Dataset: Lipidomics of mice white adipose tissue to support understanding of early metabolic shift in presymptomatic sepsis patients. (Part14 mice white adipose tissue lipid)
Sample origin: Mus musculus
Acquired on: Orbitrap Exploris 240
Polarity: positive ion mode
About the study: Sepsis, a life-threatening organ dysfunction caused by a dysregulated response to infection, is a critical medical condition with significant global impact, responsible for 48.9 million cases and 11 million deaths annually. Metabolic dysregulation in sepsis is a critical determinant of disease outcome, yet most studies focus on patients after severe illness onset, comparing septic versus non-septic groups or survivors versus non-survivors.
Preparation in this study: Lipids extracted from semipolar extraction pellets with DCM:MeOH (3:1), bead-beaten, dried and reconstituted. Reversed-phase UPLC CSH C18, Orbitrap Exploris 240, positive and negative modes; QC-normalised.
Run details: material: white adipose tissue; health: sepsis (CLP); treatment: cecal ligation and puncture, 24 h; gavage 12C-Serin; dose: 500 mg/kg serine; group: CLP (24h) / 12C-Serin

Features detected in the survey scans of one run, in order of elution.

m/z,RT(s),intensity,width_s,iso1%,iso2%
982.294,840,6.7e5,3,-,-
765.577,840,6.5e5,37,-,-
1284.272,840,6.1e5,6,-,-
1389.193,841,2.7e6,5,-,-
1112.339,841,2.0e6,3,95,105
1323.324,841,1.3e6,7,-,-
1322.324,841,1.0e6,5,-,-
1391.192,841,9.4e5,6,67,-
1326.321,841,7.2e5,13,-,-
1286.270,841,6.7e5,11,-,-
1308.296,841,3.8e5,5,101,81
1328.311,841,2.6e5,13,-,-
344.228,841,2.4e5,12,-,-
633.507,841,2.7e5,9,48,-
512.415,841,2.6e5,12,-,-
814.678,842,3.6e5,3,-,-
470.369,842,2.2e5,12,-,-
596.223,842,2.0e5,11,-,-
226.951,842,2.0e5,10,-,-
1415.224,842,2.0e5,7,-,-
966.316,843,5.6e5,3,79,89
1197.139,843,4.8e5,6,115,92
1203.225,843,4.5e5,4,-,-
1202.225,843,3.5e5,3,-,-
1120.332,843,3.1e5,4,45,-
626.572,843,2.7e5,3,-,-
1068.648,843,2.3e5,3,-,-
600.468,843,2.0e5,11,-,-
1204.239,843,2.4e6,4,109,95
1218.256,843,2.1e6,4,102,-
1117.336,843,1.0e6,12,68,-
1209.293,843,9.0e5,4,88,-
1081.237,843,8.0e5,4,63,34
1080.236,843,7.2e5,3,-,-
1097.217,843,7.0e5,6,50,40
1140.734,843,6.4e5,3,82,35
1095.217,843,5.9e5,5,96,-
1079.233,843,3.9e5,3,-,-
631.527,843,3.7e5,3,-,-
1159.184,843,3.4e5,3,106,-
1217.236,843,2.8e5,4,-,-
1212.278,843,2.2e5,6,-,-
1102.317,844,1.1e6,5,101,83
1136.346,844,2.9e5,4,-,-
668.619,844,2.6e5,7,-,-
776.233,844,2.3e5,9,-,-
1039.251,844,2.3e5,3,-,-
659.522,845,1.7e6,6,37,13
593.598,845,1.5e6,5,34,-
615.581,845,3.7e5,5,-,-
832.700,845,2.8e5,10,-,-
666.687,845,1.2e6,5,44,-
710.629,845,1.2e6,5,48,-
675.496,845,9.4e5,6,41,18
696.614,845,8.0e5,6,52,-
967.226,845,5.7e5,4,80,69
966.226,845,5.6e5,3,-,-
652.588,845,3.9e5,3,50,-
1479.242,845,3.7e5,9,-,-
1476.242,845,3.2e5,10,-,-
657.543,845,3.0e5,5,-,-
652.671,845,2.1e5,5,-,-
670.598,845,2.1e5,3,-,-
684.613,845,2.0e5,8,-,-
730.597,845,2.0e5,3,-,-
709.514,846,9.1e5,26,-,-
628.551,846,6.6e5,10,47,-
258.098,846,2.0e5,8,-,-
686.202,847,2.1e5,11,-,-
1144.273,848,1.7e6,4,92,88
1158.288,848,1.2e6,4,103,-
1250.227,848,4.3e5,5,102,-
1137.172,848,4.1e5,4,95,-
1010.252,848,2.2e5,3,-,-
1142.206,848,2.2e5,3,65,-
1474.339,848,2.1e5,8,-,-
496.421,848,2.1e5,12,-,-
1207.300,849,2.6e6,3,100,78
1206.300,849,2.0e6,3,-,-
1190.310,849,1.1e6,5,103,94
1262.357,849,6.2e5,4,119,-
982.254,849,4.8e5,5,92,109
1156.184,849,2.4e5,5,102,-
611.628,849,2.1e5,10,-,-
1155.184,849,2.0e5,4,-,-
722.528,849,1.7e6,57,-,-
1138.251,849,6.2e5,5,-,-
1024.341,849,5.4e5,3,73,66
701.409,849,5.0e5,22,-,-
1333.225,849,3.5e5,9,-,-
1054.370,849,3.3e5,3,-,-
1140.210,849,3.0e5,5,-,-
1480.241,849,2.7e5,13,-,-
1038.350,849,2.6e5,3,-,-
1233.374,850,4.1e5,4,-,-
1101.304,850,2.3e5,8,-,-
239.149,850,2.0e5,11,-,-
1324.321,850,1.3e6,6,77,-
1207.224,850,7.7e5,2,-,-
1356.253,850,4.5e5,7,-,-
